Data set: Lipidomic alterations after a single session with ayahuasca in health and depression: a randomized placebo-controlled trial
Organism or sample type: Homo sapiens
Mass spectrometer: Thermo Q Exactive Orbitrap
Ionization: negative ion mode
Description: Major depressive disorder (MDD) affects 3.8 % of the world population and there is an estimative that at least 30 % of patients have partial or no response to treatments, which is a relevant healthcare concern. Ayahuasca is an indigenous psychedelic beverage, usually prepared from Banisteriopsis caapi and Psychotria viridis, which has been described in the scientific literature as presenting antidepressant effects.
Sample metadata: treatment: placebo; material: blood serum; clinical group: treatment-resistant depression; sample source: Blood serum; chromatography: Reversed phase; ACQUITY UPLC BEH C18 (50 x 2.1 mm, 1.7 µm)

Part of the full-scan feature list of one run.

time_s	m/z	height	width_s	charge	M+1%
415	275.026	8.7e4	24	-	-
415	522.239	8.6e4	14	-	-
415	218.963	8.2e4	24	-	-
415	127.997	6.3e4	13	-	-
416	141.011	2.4e5	22	-	-
416	358.948	8.2e4	13	-	-
416	257.240	6.8e4	34	-	-
417	146.960	9.7e4	7	-	-
417	391.316	7.9e4	16	-	-
417	213.015	6.5e4	12	-	-
417	345.155	6.7e4	18	-	-
417	184.098	6.3e4	16	-	-
419	543.229	7.3e4	6	-	-
419	227.092	6.2e4	7	-	-
420	185.028	6.4e4	12	-	-
420	291.008	6.1e4	7	-	-
420	512.837	6.1e4	4	-	-
420	355.978	3.6e5	151	-	-
420	257.240	6.2e4	4	-	-
421	219.999	7.2e4	14	-	-
421	406.936	6.9e4	31	-	-
422	407.265	8.2e4	36	-	-
423	636.349	1.6e5	12	-	-
423	465.335	1.4e5	11	-	-
423	492.246	1.0e5	11	-	-
423	591.279	9.1e4	4	-	-
423	300.263	6.8e4	15	-	-
423	216.919	1.2e5	27	-	-
423	544.286	1.2e5	22	-	-
423	225.113	9.4e4	13	-	-
423	165.056	6.4e4	4	-	-
424	465.280	1.1e5	10	-	-
424	141.063	1.1e5	13	-	-
424	259.155	6.7e4	45	-	-
424	286.951	6.1e4	42	-	-
424	550.840	6.0e4	15	-	-
425	393.278	2.3e5	6	-	-
425	313.239	6.9e4	8	-	-
425	325.311	6.7e4	9	-	-
426	403.307	1.1e5	7	-	-
426	217.090	1.0e5	18	-	-
426	490.873	7.2e4	20	-	-
426	311.295	7.0e4	5	-	-
426	257.103	9.9e4	101	-	-
426	395.275	7.9e4	4	-	-
426	431.229	7.6e4	20	-	-
426	435.861	6.3e4	8	-	-
427	113.061	9.0e4	124	-	-
427	387.203	8.1e4	60	-	-
427	285.135	6.1e4	10	-	-
428	331.176	7.5e4	15	-	-
428	276.943	1.0e5	26	-	-
428	226.145	6.5e4	13	-	-
429	217.017	1.2e5	10	-	-
429	141.024	1.1e5	156	-	-
429	327.254	8.6e4	28	-	-
430	140.986	9.8e4	74	-	-
430	301.011	9.5e4	14	-	-
431	415.198	6.0e4	4	-	-
431	424.856	7.2e4	25	-	-
432	343.176	8.9e4	35	-	-
432	301.166	7.5e4	9	-	-
432	216.984	6.2e4	12	-	-
433	433.955	8.7e4	91	-	-
433	240.945	7.7e4	12	-	-
433	219.999	6.7e4	7	-	-
434	401.218	9.5e4	22	-	-
434	276.931	8.7e4	32	-	-
434	378.985	8.6e4	39	-	-
434	225.150	7.8e4	9	-	-
434	193.087	6.4e4	14	-	-
434	543.230	6.1e4	7	-	-
434	345.156	6.9e4	8	-	-
434	131.035	6.5e4	7	-	-
435	580.362	3.5e5	11	1	28
435	116.080	7.8e4	53	-	-
436	314.916	8.5e4	50	-	-
437	407.282	8.4e4	12	-	-
437	225.113	9.4e4	48	-	-
437	169.123	6.9e4	8	-	-
437	257.239	6.6e4	13	-	-
437	344.999	6.2e4	27	-	-
437	412.950	6.2e4	21	-	-
438	375.166	7.4e4	47	-	-
438	300.263	7.1e4	23	-	-
439	190.895	1.2e5	61	-	-
439	136.863	1.1e5	10	-	-
439	274.962	7.4e4	27	-	-
439	122.025	7.1e4	16	-	-
439	289.130	6.8e4	5	-	-
440	465.335	8.8e4	18	-	-
440	332.884	7.4e4	5	-	-
440	408.870	7.3e4	19	-	-
440	259.155	8.2e4	14	-	-
440	465.352	6.3e4	7	-	-
442	333.156	8.2e4	27	-	-
442	234.929	7.4e4	13	-	-
442	316.925	7.2e4	28	-	-
442	298.157	6.3e4	16	-	-
443	127.997	7.1e4	9	-	-
